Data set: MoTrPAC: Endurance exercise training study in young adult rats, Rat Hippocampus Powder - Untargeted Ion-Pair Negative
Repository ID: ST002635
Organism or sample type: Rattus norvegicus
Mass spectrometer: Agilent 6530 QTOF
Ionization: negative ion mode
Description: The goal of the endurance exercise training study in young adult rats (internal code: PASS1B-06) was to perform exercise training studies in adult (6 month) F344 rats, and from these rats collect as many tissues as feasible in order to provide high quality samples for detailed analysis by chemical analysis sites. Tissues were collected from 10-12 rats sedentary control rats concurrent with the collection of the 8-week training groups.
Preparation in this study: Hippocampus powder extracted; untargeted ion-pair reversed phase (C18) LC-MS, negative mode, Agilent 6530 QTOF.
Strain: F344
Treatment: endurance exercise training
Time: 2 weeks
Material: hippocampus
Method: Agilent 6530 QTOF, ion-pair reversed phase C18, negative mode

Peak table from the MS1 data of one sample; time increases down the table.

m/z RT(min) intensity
506.204 14.67 2.9e3
815.281 14.67 2.8e3
1038.425 14.67 2.8e3
730.304 14.67 2.2e3
475.176 14.67 2.0e3
685.432 14.67 2.0e3
354.203 14.67 1.7e3
554.455 14.67 1.6e3
985.003 14.67 1.6e3
633.281 14.67 1.4e3
976.023 14.67 1.3e3
651.079 14.69 6.2e3
734.412 14.69 4.6e3
363.179 14.69 3.3e3
646.326 14.69 3.3e3
880.444 14.69 2.4e3
586.327 14.69 2.3e3
489.366 14.69 2.3e3
478.149 14.69 2.3e3
902.425 14.69 2.0e3
900.259 14.69 1.9e3
882.615 14.69 1.5e3
705.441 14.69 1.5e3
1014.023 14.69 1.2e3
481.257 14.71 5.7e3
809.600 14.71 4.9e3
397.225 14.71 4.6e3
281.173 14.71 4.2e3
284.148 14.71 3.9e3
821.033 14.71 3.2e3
545.280 14.71 2.5e3
906.011 14.71 2.5e3
366.151 14.71 2.5e3
491.323 14.71 2.1e3
529.467 14.71 1.8e3
445.179 14.71 1.8e3
448.153 14.71 1.8e3
741.808 14.71 1.5e3
656.831 14.71 1.2e3
640.251 14.72 4.8e3
616.251 14.72 3.1e3
728.265 14.72 2.0e3
558.292 14.72 1.9e3
529.293 14.72 1.8e3
613.275 14.72 1.4e3
1178.032 14.72 1.4e3
810.216 14.72 1.3e3
1018.024 14.72 1.2e3
327.195 14.74 4.7e3
389.309 14.74 4.3e3
959.198 14.74 3.9e3
783.293 14.74 2.5e3
1129.150 14.74 1.9e3
787.268 14.74 1.5e3
592.252 14.74 1.4e3
874.221 14.76 6.0e3
1182.685 14.76 5.4e3
494.332 14.76 3.3e3
914.067 14.76 2.7e3
1044.176 14.76 2.4e3
1188.560 14.76 2.0e3
468.282 14.76 1.8e3
591.254 14.76 1.6e3
528.473 14.76 1.5e3
871.246 14.76 1.5e3
930.159 14.76 1.4e3
1100.105 14.76 1.3e3
868.270 14.76 1.2e3
1135.683 14.77 5.4e3
544.282 14.77 5.2e3
522.303 14.77 4.9e3
675.227 14.77 4.9e3
507.273 14.77 4.7e3
533.287 14.77 4.0e3
1179.708 14.77 3.3e3
760.205 14.77 3.3e3
725.227 14.77 2.1e3
845.181 14.77 2.1e3
637.277 14.77 1.8e3
485.280 14.77 1.7e3
727.642 14.77 1.5e3
391.295 14.77 1.4e3
541.312 14.77 1.3e3
544.278 14.79 6.4e3
1008.633 14.79 5.9e3
876.506 14.79 4.9e3
253.217 14.79 4.7e3
330.265 14.79 4.5e3
1098.663 14.79 3.8e3
730.620 14.79 2.8e3
667.624 14.79 2.1e3
1142.693 14.79 2.0e3
561.354 14.79 1.7e3
982.021 14.79 1.6e3
498.353 14.79 1.3e3
872.451 14.82 4.3e3
454.266 14.82 3.0e3
864.187 14.82 2.9e3
742.428 14.82 2.2e3
63.993 14.82 1.6e3
1182.025 14.82 1.3e3
969.232 14.82 1.2e3
658.419 14.84 6.5e3
378.157 14.84 5.6e3
779.210 14.84 5.2e3
407.187 14.84 4.9e3
410.237 14.84 4.8e3
651.391 14.84 4.0e3
691.261 14.84 3.4e3
714.296 14.84 2.9e3
721.413 14.84 2.8e3
673.357 14.84 2.4e3
331.236 14.84 2.1e3
893.520 14.84 2.0e3
1152.586 14.84 1.9e3
669.296 14.84 1.9e3
848.454 14.84 1.8e3
799.274 14.84 1.7e3
708.349 14.84 1.7e3
957.432 14.84 1.5e3
884.254 14.84 1.5e3
670.295 14.84 1.4e3
588.330 14.84 1.2e3
375.182 14.84 1.2e3
495.140 14.86 5.7e3
653.298 14.86 4.7e3
582.282 14.86 4.5e3
684.350 14.86 4.2e3
1067.611 14.86 3.7e3
746.458 14.86 3.0e3
493.338 14.86 2.4e3
1025.562 14.86 2.4e3
822.611 14.86 2.3e3
1043.609 14.86 2.1e3
949.166 14.86 1.7e3
840.189 14.86 1.6e3
492.165 14.86 1.6e3
463.134 14.86 1.6e3
508.282 14.86 1.5e3
495.294 14.86 1.5e3
976.306 14.86 1.2e3
687.323 14.87 4.3e3
775.275 14.87 3.6e3
670.234 14.87 3.5e3
611.400 14.87 3.2e3
860.254 14.87 3.1e3
826.470 14.87 3.0e3
755.211 14.87 2.6e3
928.087 14.87 2.5e3
953.493 14.87 2.3e3
945.232 14.87 1.7e3
618.295 14.87 1.4e3
769.328 14.87 1.3e3
1030.206 14.87 1.3e3
552.330 14.89 4.1e3
367.216 14.89 1.9e3
421.255 14.89 1.8e3
489.190 14.89 1.7e3
788.612 14.89 1.4e3
772.304 14.89 1.3e3
663.307 14.89 1.2e3
578.334 14.91 6.6e3
496.313 14.91 5.0e3
580.117 14.91 3.9e3
665.095 14.91 3.9e3
750.072 14.91 2.4e3
554.304 14.91 1.8e3
835.050 14.91 1.7e3
412.161 14.91 1.7e3
1076.337 14.91 1.2e3
570.287 14.92 3.1e3
994.350 14.92 2.4e3
435.211 14.92 2.3e3
1002.320 14.92 1.4e3
604.402 14.92 1.3e3
557.290 14.94 4.2e3
494.297 14.94 3.6e3
552.275 14.94 3.1e3
303.232 14.94 2.0e3
556.311 14.94 1.6e3
467.309 14.94 1.4e3
475.328 14.96 1.6e3
469.029 14.96 1.3e3
446.288 14.97 4.1e3
1074.319 14.97 2.0e3
383.291 14.97 2.0e3
112.986 14.97 1.5e3
647.321 14.99 3.2e3
656.267 14.99 2.9e3
700.413 14.99 1.7e3
413.256 14.99 1.3e3
612.360 15.01 3.1e3
942.103 15.01 2.2e3
495.300 15.01 2.0e3
520.231 15.01 1.7e3
378.241 15.01 1.5e3
141.017 15.01 1.3e3
468.282 15.01 1.3e3
543.311 15.01 1.3e3
653.409 15.01 1.3e3
607.264 15.02 3.2e3
568.337 15.02 2.7e3
457.237 15.02 2.4e3
1138.700 15.02 1.7e3
402.296 15.02 1.5e3
441.238 15.02 1.4e3
861.259 15.02 1.2e3
1181.726 15.04 4.6e3
581.322 15.04 4.5e3
591.292 15.04 4.4e3
578.345 15.04 4.2e3
362.237 15.04 3.8e3
679.247 15.04 3.7e3
764.224 15.04 2.8e3
497.315 15.04 2.0e3
337.206 15.06 5.9e3
849.201 15.06 2.0e3
540.334 15.06 1.4e3
676.272 15.06 1.2e3
682.284 15.07 3.6e3
1137.698 15.07 3.4e3
568.256 15.07 2.8e3
1093.674 15.07 2.1e3
1053.624 15.07 1.9e3
731.624 15.07 1.8e3
764.089 15.07 1.5e3
849.063 15.07 1.4e3
387.027 15.07 1.4e3
477.342 15.07 1.2e3
673.293 15.07 1.2e3
1096.649 15.09 4.8e3
342.264 15.09 3.7e3
509.156 15.09 2.7e3
594.135 15.09 2.5e3
996.741 15.09 1.8e3
629.274 15.12 1.9e3
311.145 15.14 6.0e3
982.133 15.14 4.8e3
496.275 15.14 3.3e3
640.281 15.14 2.6e3
389.281 15.14 2.4e3
724.247 15.14 2.3e3
388.222 15.14 2.2e3
130.934 15.14 2.1e3
809.218 15.14 1.8e3
480.273 15.14 1.8e3
628.315 15.14 1.6e3
445.260 15.14 1.5e3
471.968 15.14 1.4e3
569.283 15.14 1.3e3
468.993 15.14 1.3e3
820.452 15.14 1.3e3
764.030 15.14 1.2e3
381.203 15.16 4.5e3
1067.106 15.16 4.1e3
809.537 15.16 4.1e3
1137.545 15.16 3.8e3
573.379 15.16 3.7e3
834.469 15.16 3.7e3
956.045 15.16 3.2e3
1152.074 15.16 2.9e3
591.246 15.16 2.9e3
656.781 15.16 2.8e3
604.362 15.16 2.7e3
607.215 15.16 2.4e3
1004.543 15.16 2.0e3
731.564 15.16 1.8e3
143.980 15.16 1.8e3
919.438 15.16 1.7e3
822.548 15.16 1.4e3
657.227 15.16 1.4e3
849.135 15.16 1.2e3
694.339 15.16 1.2e3
594.222 15.17 6.3e3
327.172 15.17 3.5e3
679.194 15.17 2.4e3
667.574 15.17 2.3e3
341.175 15.17 2.0e3
112.977 15.17 1.7e3
594.087 15.17 1.7e3
402.267 15.17 1.3e3
474.941 15.17 1.2e3
656.832 15.22 2.0e3
996.741 15.22 1.6e3
497.314 15.22 1.4e3
493.338 15.22 1.4e3
602.349 15.22 1.3e3
459.353 15.22 1.3e3
563.272 15.24 6.3e3
546.305 15.24 5.3e3
924.371 15.24 4.8e3
1008.224 15.24 3.7e3
527.337 15.24 3.3e3
1093.202 15.24 2.9e3
648.250 15.24 2.8e3
716.255 15.24 2.8e3
560.302 15.24 2.7e3
543.327 15.24 2.3e3
1178.181 15.24 2.3e3
568.327 15.24 2.2e3
570.330 15.24 2.2e3
818.204 15.24 2.0e3
733.226 15.24 1.9e3
549.321 15.24 1.8e3
231.944 15.24 1.4e3
1152.626 15.24 1.4e3
835.294 15.24 1.3e3
367.231 15.24 1.2e3
1056.169 15.24 1.2e3
205.083 15.24 1.2e3
923.246 15.26 5.8e3
1104.684 15.26 5.1e3
461.291 15.26 4.5e3
687.385 15.26 3.5e3
461.319 15.26 3.4e3
673.369 15.26 2.9e3
418.317 15.26 2.7e3
1189.662 15.26 2.7e3
999.641 15.26 2.6e3
750.319 15.26 2.6e3
469.285 15.26 2.5e3
458.350 15.26 2.5e3
1026.318 15.26 2.3e3
589.388 15.26 2.0e3
667.625 15.26 2.0e3
744.365 15.26 1.8e3
469.030 15.26 1.6e3
760.427 15.26 1.6e3
607.338 15.26 1.6e3
460.286 15.26 1.4e3
652.382 15.26 1.3e3
506.324 15.26 1.3e3
631.338 15.26 1.2e3
613.289 15.27 3.2e3
670.393 15.27 3.0e3
684.409 15.27 2.8e3
1166.692 15.27 2.7e3
494.295 15.27 2.6e3
1019.650 15.27 2.2e3
622.233 15.27 1.9e3
513.311 15.27 1.9e3
299.201 15.27 1.9e3
707.212 15.27 1.4e3
610.314 15.27 1.4e3
1041.637 15.27 1.2e3
537.256 15.29 6.0e3
1163.649 15.29 5.5e3
1122.664 15.29 4.5e3
630.377 15.29 3.3e3
633.354 15.29 3.1e3
534.282 15.29 3.0e3
1119.689 15.29 2.7e3
664.417 15.29 2.7e3
974.629 15.29 2.5e3
748.550 15.29 2.3e3
528.474 15.29 2.2e3
1160.671 15.29 1.6e3
727.415 15.29 1.6e3
1108.621 15.29 1.3e3
616.284 15.29 1.3e3
1117.567 15.29 1.2e3
309.205 15.31 6.1e3
312.178 15.31 4.2e3
718.354 15.31 3.8e3
1023.644 15.31 3.2e3
391.209 15.31 3.2e3
950.386 15.31 3.0e3
804.537 15.31 2.4e3
1077.687 15.31 1.9e3
688.385 15.31 1.9e3
455.410 15.31 1.6e3
477.393 15.31 1.4e3
381.245 15.31 1.4e3
535.293 15.31 1.3e3
721.328 15.32 5.7e3
1075.678 15.32 5.5e3
1134.657 15.32 4.4e3
724.302 15.32 4.3e3
809.278 15.32 2.9e3
806.304 15.32 2.8e3
351.221 15.32 2.5e3
1131.680 15.32 2.3e3
970.137 15.32 2.2e3
1082.669 15.32 2.1e3
472.235 15.32 2.0e3
394.182 15.32 2.0e3
807.509 15.32 1.9e3
803.330 15.32 1.8e3
1126.693 15.32 1.4e3
445.293 15.32 1.3e3
1067.186 15.34 4.2e3
441.205 15.34 2.8e3
569.343 15.34 2.3e3
1067.649 15.34 1.9e3
1153.631 15.34 1.2e3
281.249 15.36 6.5e3
991.633 15.36 5.8e3
1038.644 15.36 4.7e3
143.992 15.36 4.6e3
484.365 15.36 3.1e3
